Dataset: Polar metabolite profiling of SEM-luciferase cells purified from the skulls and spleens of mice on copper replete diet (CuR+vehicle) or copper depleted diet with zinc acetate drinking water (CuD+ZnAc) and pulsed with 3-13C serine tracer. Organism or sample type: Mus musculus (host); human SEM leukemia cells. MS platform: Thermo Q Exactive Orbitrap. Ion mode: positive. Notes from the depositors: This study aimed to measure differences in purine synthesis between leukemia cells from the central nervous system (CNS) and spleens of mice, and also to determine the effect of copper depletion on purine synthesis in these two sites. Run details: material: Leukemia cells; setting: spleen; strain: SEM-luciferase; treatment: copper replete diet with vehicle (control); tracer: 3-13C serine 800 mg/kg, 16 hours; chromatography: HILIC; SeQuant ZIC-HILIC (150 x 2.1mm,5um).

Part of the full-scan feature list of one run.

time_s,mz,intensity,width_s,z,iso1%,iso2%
572,142.018,5.7e5,13,-,-,-
572,484.077,5.0e5,21,-,-,-
572,590.989,3.6e5,14,-,-,-
572,912.081,3.3e5,5,-,-,-
572,356.006,2.9e5,14,-,-,-
572,89.107,1.5e5,13,-,-,-
572,109.076,1.5e5,14,-,-,-
572,401.118,1.4e5,10,-,-,-
572,109.101,1.3e5,40,-,-,-
573,851.065,4.8e5,11,1,42,-
574,532.086,5.6e5,15,-,-,-
574,513.027,2.4e5,17,-,-,-
574,425.157,1.5e5,9,-,-,-
576,325.078,1.2e6,18,1,12,-
576,142.020,1.1e6,8,-,-,-
576,142.031,1.0e6,11,-,-,-
576,188.175,8.1e5,20,-,-,-
576,141.980,3.4e5,9,-,-,-
576,386.042,3.0e5,10,-,-,-
576,898.079,2.9e5,14,-,-,-
576,732.012,2.6e5,14,-,-,-
576,401.129,2.1e5,15,-,-,-
576,527.046,1.4e5,6,-,-,-
577,776.580,6.9e5,7,-,-,-
577,105.104,5.8e5,40,-,-,-
577,880.098,3.9e5,7,2,63,-
577,353.098,3.8e5,8,-,-,-
577,739.074,3.2e5,10,2,64,-
577,407.085,3.1e5,15,-,-,-
577,104.078,3.1e5,13,-,-,-
577,917.603,2.8e5,7,-,-,-
577,347.151,2.7e5,11,-,-,-
577,869.073,2.3e5,9,-,-,-
577,320.988,2.0e5,18,-,-,-
577,912.135,1.7e5,11,-,-,-
577,158.080,1.6e5,120,-,-,-
578,120.966,1.1e6,28,-,-,-
578,138.054,9.2e5,8,-,-,-
578,697.067,8.3e5,10,1,43,23
578,913.103,8.0e5,10,1,37,-
578,143.023,7.7e5,17,-,-,-
578,179.981,6.1e5,24,-,-,-
578,146.164,5.7e5,15,-,-,-
578,220.000,5.1e5,26,-,-,-
578,342.996,5.0e5,18,-,-,-
578,465.992,5.0e5,14,-,-,-
578,838.091,3.9e5,7,-,-,-
578,717.060,3.6e5,11,-,-,-
578,138.042,3.5e5,15,-,-,-
578,988.117,3.1e5,6,-,-,-
578,70.120,2.9e5,10,-,-,-
578,272.045,2.9e5,9,-,-,-
578,386.991,2.4e5,21,-,-,-
578,70.119,2.4e5,10,-,-,-
578,439.144,2.0e5,13,-,-,-
578,129.065,1.8e5,36,-,-,-
578,124.039,1.8e5,24,-,-,-
578,242.121,1.4e5,7,-,-,-
578,156.138,1.4e5,11,-,-,-
579,512.022,1.2e6,16,-,-,-
579,587.033,1.0e6,13,-,-,-
579,757.057,9.0e5,15,1,35,-
579,728.051,6.2e5,10,-,-,-
579,653.040,6.1e5,13,-,-,-
579,809.585,6.0e5,8,2,55,-
579,646.550,5.4e5,8,-,-,-
579,284.033,5.3e5,18,-,-,-
579,270.140,4.1e5,20,-,-,-
579,233.062,3.9e5,16,-,-,-
579,321.079,3.7e5,9,-,-,-
579,794.060,3.4e5,9,-,-,-
579,576.039,3.1e5,10,-,-,-
579,312.103,2.9e5,63,-,-,-
579,501.039,2.8e5,10,-,-,-
579,156.065,2.6e5,83,-,-,-
579,646.055,2.6e5,17,-,-,-
579,708.455,2.4e5,55,-,-,-
579,226.068,2.3e5,41,-,-,-
579,762.561,2.0e5,24,-,-,-
579,811.572,2.0e5,21,-,-,-
579,80.973,1.9e5,14,-,-,-
579,70.760,1.9e5,10,-,-,-
579,78.455,1.6e5,7,-,-,-
579,194.084,1.4e5,10,-,-,-
579,591.993,1.3e5,10,-,-,-
579,353.307,1.3e5,14,-,-,-
580,787.572,6.4e5,31,-,-,-
580,706.571,3.4e5,10,-,-,-
580,141.981,3.4e5,10,-,-,-
581,246.043,3.1e5,21,-,-,-
581,134.117,2.0e5,44,-,-,-
581,110.071,1.9e5,20,-,-,-
581,168.157,1.9e5,48,-,-,-
581,204.132,1.6e5,22,-,-,-
582,146.081,4.2e5,35,-,-,-
582,205.020,3.3e5,15,-,-,-
582,204.048,2.1e5,14,-,-,-
584,326.995,4.7e5,29,-,-,-
584,262.096,3.9e5,17,-,-,-
584,165.011,3.8e5,28,-,-,-
